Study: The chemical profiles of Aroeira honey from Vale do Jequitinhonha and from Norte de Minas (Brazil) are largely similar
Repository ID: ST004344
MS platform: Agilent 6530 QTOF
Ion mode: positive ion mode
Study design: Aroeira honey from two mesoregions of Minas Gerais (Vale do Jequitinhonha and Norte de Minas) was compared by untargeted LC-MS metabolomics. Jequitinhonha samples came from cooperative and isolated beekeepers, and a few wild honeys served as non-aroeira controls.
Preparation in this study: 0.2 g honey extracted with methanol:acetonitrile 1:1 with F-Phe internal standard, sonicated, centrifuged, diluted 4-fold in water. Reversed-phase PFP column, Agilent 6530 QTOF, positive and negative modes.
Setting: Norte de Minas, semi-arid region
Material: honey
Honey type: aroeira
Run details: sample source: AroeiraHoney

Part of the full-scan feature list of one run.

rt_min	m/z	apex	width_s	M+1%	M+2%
2.87	123.044	1.3e3	16	-	-
2.87	244.941	1.3e3	16	-	-
2.87	114.057	1.2e3	10	-	-
2.87	129.006	1.1e3	4	-	-
2.88	335.131	3.5e3	7	-	-
2.88	541.174	2.8e3	7	28	-
2.88	110.011	1.8e3	14	-	-
2.88	393.101	1.8e3	15	-	-
2.88	422.166	1.6e3	13	-	-
2.88	180.977	1.4e3	4	-	-
2.88	399.084	1.2e3	7	-	-
2.88	217.030	1.1e3	17	-	-
2.89	332.967	2.4e3	17	-	-
2.89	183.050	1.5e3	8	-	-
2.89	261.035	1.5e3	4	-	-
2.89	127.073	1.2e3	24	-	-
2.89	144.021	1.2e3	6	-	-
2.89	280.062	1.2e3	5	-	-
2.89	102.998	1.0e3	11	-	-
2.90	597.109	2.5e3	22	-	-
2.90	272.965	2.4e3	28	-	-
2.90	289.051	2.0e3	12	-	-
2.90	333.080	1.4e3	9	-	-
2.90	173.006	1.1e3	10	-	-
2.90	120.056	1.7e3	6	-	-
2.90	142.947	1.3e3	5	-	-
2.90	141.016	1.1e3	8	-	-
2.90	293.068	1.0e3	6	-	-
2.90	273.107	1.0e3	4	-	-
2.91	451.031	3.3e3	21	-	-
2.91	236.149	3.3e3	8	-	-
2.91	158.082	2.2e3	18	-	-
2.91	174.989	1.5e3	12	-	-
2.91	188.091	1.4e3	9	-	-
2.91	427.075	1.3e3	14	-	-
2.91	161.060	1.1e3	13	-	-
2.92	241.029	2.1e3	25	-	-
2.92	437.127	1.9e3	11	-	-
2.92	318.130	1.1e3	9	-	-
2.93	381.138	2.8e3	9	-	-
2.93	114.092	2.1e3	6	-	-
2.93	205.059	1.8e3	3	-	-
2.93	142.087	1.4e3	17	-	-
2.93	143.082	1.4e3	7	-	-
2.93	272.567	1.3e3	8	-	-
2.93	415.061	1.3e3	6	-	-
2.94	244.118	2.1e3	5	-	-
2.94	113.964	1.6e3	8	-	-
2.94	199.017	1.5e3	7	-	-
2.94	198.114	1.4e3	6	-	-
2.94	414.268	1.4e3	19	-	-
2.94	319.065	1.4e3	10	-	-
2.94	175.019	1.2e3	8	-	-
2.94	271.970	1.1e3	10	-	-
2.95	453.029	1.4e3	26	-	-
2.95	451.142	1.3e3	11	-	-
2.95	207.029	1.3e3	13	-	-
2.95	271.084	1.2e3	6	-	-
2.95	212.924	1.2e3	5	-	-
2.95	126.055	3.7e3	7	-	-
2.95	142.085	1.4e3	4	-	-
2.95	265.048	1.2e3	3	-	-
2.95	185.004	1.2e3	9	-	-
2.95	423.110	1.1e3	3	-	-
2.96	296.125	3.8e3	10	-	-
2.96	180.067	2.1e3	5	-	-
2.96	290.093	2.0e3	14	-	-
2.96	126.968	1.5e3	4	-	-
2.96	292.110	1.4e3	8	-	-
2.96	320.104	1.2e3	8	-	-
2.96	289.001	1.2e3	8	-	-
2.96	441.299	1.0e3	17	-	-
2.97	200.092	2.0e3	9	-	-
2.97	130.049	1.6e3	8	-	-
2.97	136.075	1.3e3	6	-	-
2.97	215.014	1.2e3	6	-	-
2.97	160.096	1.2e3	5	-	-
2.97	129.012	1.1e3	5	-	-
2.97	347.148	1.0e3	3	-	-
2.98	247.080	2.4e3	14	-	-
2.98	252.957	2.2e3	29	-	-
2.98	241.945	2.0e3	69	-	-
2.98	111.045	1.7e3	7	-	-
2.98	322.147	1.4e3	8	-	-
2.98	158.117	1.2e3	7	-	-
2.98	114.969	1.1e3	14	-	-
2.99	154.087	3.7e3	7	-	-
2.99	497.057	3.2e3	23	-	-
2.99	259.080	2.8e3	6	-	-
2.99	159.023	1.8e3	20	-	-
3.00	233.031	1.5e3	3	-	-
3.00	288.105	1.5e3	4	-	-
3.00	451.139	1.4e3	6	-	-
3.00	351.067	1.3e3	14	-	-
3.00	171.021	1.2e3	11	-	-
3.01	122.096	3.2e3	4	-	-
3.01	217.119	2.0e3	9	-	-
3.01	261.112	1.2e3	2	-	-
3.01	287.078	1.2e3	7	-	-
3.01	307.060	1.1e3	4	-	-
